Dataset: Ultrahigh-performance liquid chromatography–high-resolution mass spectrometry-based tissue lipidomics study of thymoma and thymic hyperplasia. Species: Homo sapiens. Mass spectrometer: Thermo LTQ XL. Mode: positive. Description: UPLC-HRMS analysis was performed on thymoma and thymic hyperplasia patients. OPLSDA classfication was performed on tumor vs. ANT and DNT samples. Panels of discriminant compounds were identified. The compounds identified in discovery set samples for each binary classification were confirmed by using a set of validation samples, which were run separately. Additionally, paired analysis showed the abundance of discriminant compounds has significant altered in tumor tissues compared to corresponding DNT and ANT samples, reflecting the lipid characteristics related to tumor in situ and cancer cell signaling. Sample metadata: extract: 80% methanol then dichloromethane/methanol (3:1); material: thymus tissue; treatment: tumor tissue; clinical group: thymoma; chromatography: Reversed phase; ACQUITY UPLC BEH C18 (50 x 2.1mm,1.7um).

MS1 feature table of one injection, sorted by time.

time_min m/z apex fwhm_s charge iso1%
7.17 759.017 2.6e4 16 - -
7.17 758.098 2.1e4 10 - -
7.17 758.937 2.1e4 18 3 95
7.17 752.891 2.0e4 11 - -
7.17 794.738 1.9e4 10 - -
7.17 759.927 1.9e4 10 - -
7.19 758.285 3.5e4 13 - -
7.19 758.352 3.4e4 5 2 103
7.19 759.260 2.2e4 17 2 94
7.19 758.194 2.1e4 10 - -
7.20 762.576 8.6e4 19 - -
7.20 758.712 7.0e4 17 1 33
7.20 759.631 6.7e4 8 - -
7.20 758.726 6.0e4 16 - -
7.20 196.798 5.7e4 10 - -
7.20 758.412 5.4e4 11 1 49
7.20 758.868 3.3e4 17 2 66
7.20 758.243 3.1e4 13 - -
7.20 758.985 2.2e4 18 - -
7.20 759.101 2.0e4 11 3 108
7.22 171.464 4.4e4 4 - -
7.22 758.882 2.8e4 9 - -
7.22 759.410 2.2e4 11 - -
7.22 759.045 2.1e4 13 - -
7.22 759.846 1.5e4 6 - -
7.23 758.479 9.8e4 4 - -
7.23 784.519 8.3e4 4 - -
7.23 760.546 3.7e4 10 - -
7.23 758.328 3.5e4 17 1 59
7.23 758.805 2.6e4 7 2 76
7.23 759.058 2.2e4 13 - -
7.23 758.090 1.8e4 16 - -
7.25 759.525 5.9e4 8 - -
7.25 192.855 4.3e4 13 - -
7.25 785.433 2.2e4 15 - -
7.25 192.984 1.7e4 15 - -
7.26 171.352 9.2e4 5 - -
7.26 171.464 6.0e4 6 - -
7.26 196.801 5.6e4 8 - -
7.26 784.440 4.2e4 13 1 42
7.26 795.604 2.6e4 24 - -
7.26 794.727 2.4e4 3 - -
7.26 784.289 2.0e4 10 - -
7.26 192.977 1.9e4 12 - -
7.26 965.815 1.9e4 12 - -
7.28 784.632 1.4e5 10 1 39
7.28 785.548 1.1e5 12 1 27
7.28 788.592 7.1e4 15 - -
7.28 785.634 7.0e4 11 1 30
7.28 784.707 6.4e4 10 1 50
7.28 784.467 4.9e4 13 1 55
7.28 784.383 4.1e4 11 3 107
7.28 785.456 2.8e4 11 - -
7.28 794.753 2.5e4 13 - -
7.28 785.726 2.2e4 13 - -
7.28 743.577 2.0e4 19 - -
7.28 198.680 1.8e4 14 - -
7.28 784.876 1.5e4 11 2 130
7.28 784.941 1.5e4 4 2 116
7.28 786.857 1.5e4 11 - -
7.29 784.657 1.2e5 8 1 48
7.29 784.533 1.1e5 16 - -
7.29 758.400 3.0e4 11 - -
7.29 784.256 2.0e4 9 - -
7.29 784.361 2.0e4 16 2 108
7.29 784.973 1.8e4 6 2 151
7.29 784.305 1.8e4 6 - -
7.29 785.782 1.7e4 13 - -
7.31 784.507 1.0e5 11 1 51
7.31 836.539 9.0e4 17 - -
7.31 784.689 8.4e4 10 1 52
7.31 784.419 3.9e4 11 3 111
7.31 785.500 3.1e4 19 - -
7.31 784.396 3.0e4 15 - -
7.31 196.399 2.9e4 18 - -
7.31 785.423 2.3e4 9 - -
7.31 196.273 2.1e4 12 - -
7.31 174.354 2.0e4 8 - -
7.31 784.908 1.9e4 13 - -
7.31 784.984 1.7e4 13 - -
7.31 787.141 1.4e4 17 - -
7.31 820.580 1.4e4 13 - -
7.31 784.083 1.4e4 11 - -
7.32 784.518 1.3e5 7 1 47
7.32 784.477 5.6e4 9 1 67
7.32 784.458 5.1e4 11 1 42
7.32 784.405 4.2e4 9 - -
7.32 785.480 2.8e4 9 - -
7.32 429.256 2.2e4 9 - -
7.32 784.340 2.0e4 15 2 118
7.32 784.961 1.9e4 7 2 109
7.32 784.841 1.8e4 12 2 95
7.32 784.194 1.6e4 10 - -
7.32 618.126 1.6e4 7 - -
7.32 785.221 1.5e4 10 - -
7.32 784.266 1.5e4 6 - -
7.32 785.029 1.4e4 8 - -
7.33 784.674 7.0e4 7 1 52
7.33 171.463 2.3e4 6 - -
7.33 784.352 2.2e4 15 2 94
7.33 794.735 2.1e4 4 - -
7.33 682.558 1.7e4 12 - -
7.33 174.242 1.5e4 11 - -
7.33 784.296 1.4e4 14 - -
7.35 784.487 6.8e4 11 - -
7.35 785.533 6.8e4 16 1 33
7.35 785.652 5.5e4 12 - -
7.35 792.603 1.8e4 9 - -
7.35 785.396 1.7e4 11 - -
7.35 785.817 1.4e4 9 1 67
7.36 837.542 5.0e4 16 - -
7.36 196.802 4.4e4 5 - -
7.36 784.734 3.8e4 18 1 39
7.36 784.428 3.6e4 7 3 82
7.38 842.622 3.4e4 13 1 75
7.38 784.371 2.8e4 12 2 65
7.38 784.789 2.3e4 14 - -
7.38 705.561 1.8e4 11 - -
7.39 784.689 3.8e4 8 - -
7.39 785.312 1.5e4 7 - -
7.41 198.680 2.1e4 6 - -
7.41 766.594 2.0e4 9 - -
7.41 807.567 2.0e4 16 - -
7.41 785.363 1.4e4 8 - -
7.42 632.522 1.8e4 11 - -
7.42 706.611 1.5e4 7 - -
7.44 780.552 6.6e4 10 1 39
7.44 768.587 4.2e4 13 1 67
7.44 625.486 1.7e4 20 1 52
7.44 625.498 1.6e4 13 - -
7.45 767.509 1.6e4 12 - -
7.45 892.587 1.4e4 7 - -
7.47 811.563 2.5e4 12 - -
7.47 770.567 2.1e4 12 1 70
7.48 796.581 1.0e5 9 1 43
7.48 854.571 8.7e4 11 1 44
7.48 762.599 6.4e4 11 1 44
7.48 690.505 3.8e4 20 1 38
7.48 810.522 2.5e4 10 1 40
7.48 810.683 1.6e4 4 - -
7.48 766.613 1.6e4 8 - -
7.50 794.602 5.9e4 15 - -
7.50 824.612 3.3e4 11 1 48
7.50 810.669 2.6e4 12 1 55
7.50 766.476 1.7e4 9 - -
7.51 690.541 2.2e4 11 - -
7.51 171.149 1.8e4 10 - -
7.53 627.532 1.9e4 11 - -
7.53 506.490 1.8e4 11 - -
7.53 810.711 1.4e4 6 - -
7.54 811.641 3.1e4 12 - -
7.54 904.539 1.5e4 6 - -
7.56 100.623 1.2e5 11 - -
7.56 932.619 2.7e4 13 1 72
7.59 930.602 5.7e4 12 1 55
7.59 887.560 3.6e4 9 1 60
7.59 787.144 1.7e4 18 - -
7.60 723.561 2.4e4 13 - -
7.60 784.400 1.8e4 10 2 140
7.60 785.767 1.7e4 12 - -
7.60 785.153 1.7e4 10 - -
7.60 429.279 1.6e4 8 - -
7.62 784.498 6.0e4 17 1 55
7.62 198.688 3.2e4 7 - -
7.62 784.824 2.9e4 14 1 43
7.62 785.448 2.4e4 16 3 79
7.62 785.697 2.4e4 27 1 62
7.62 784.926 2.0e4 17 - -
7.62 784.168 1.9e4 16 1 80
7.62 785.009 1.7e4 6 - -
7.63 196.800 5.0e4 6 - -
7.63 783.583 3.7e4 12 - -
7.63 784.997 1.7e4 15 - -
7.63 785.904 1.6e4 13 1 66
7.65 787.610 4.8e4 11 - -
7.65 784.391 3.7e4 12 3 167
7.65 196.274 3.0e4 12 - -
7.65 784.348 2.9e4 14 2 103
7.65 784.888 2.4e4 9 3 74
7.65 429.290 2.0e4 37 - -
7.65 784.295 1.9e4 9 1 76
7.65 785.094 1.8e4 8 - -
7.65 784.942 1.7e4 13 3 89
7.65 900.549 1.7e4 12 - -
7.65 793.570 1.6e4 10 - -
7.66 174.243 4.4e4 7 - -
7.66 174.354 4.1e4 7 - -
7.66 784.279 2.3e4 8 2 154
7.66 784.956 2.1e4 10 2 111
7.66 785.016 1.7e4 13 3 91
7.66 720.585 1.7e4 8 - -
7.66 784.980 1.7e4 8 - -
7.66 844.618 1.6e4 12 - -
7.66 785.242 1.5e4 14 2 155
7.66 784.193 1.5e4 7 - -
7.68 198.684 3.3e4 16 - -
7.68 784.919 2.2e4 16 2 91
7.68 794.738 2.2e4 21 - -
7.68 784.227 1.9e4 12 - -
7.68 785.401 1.8e4 15 3 130
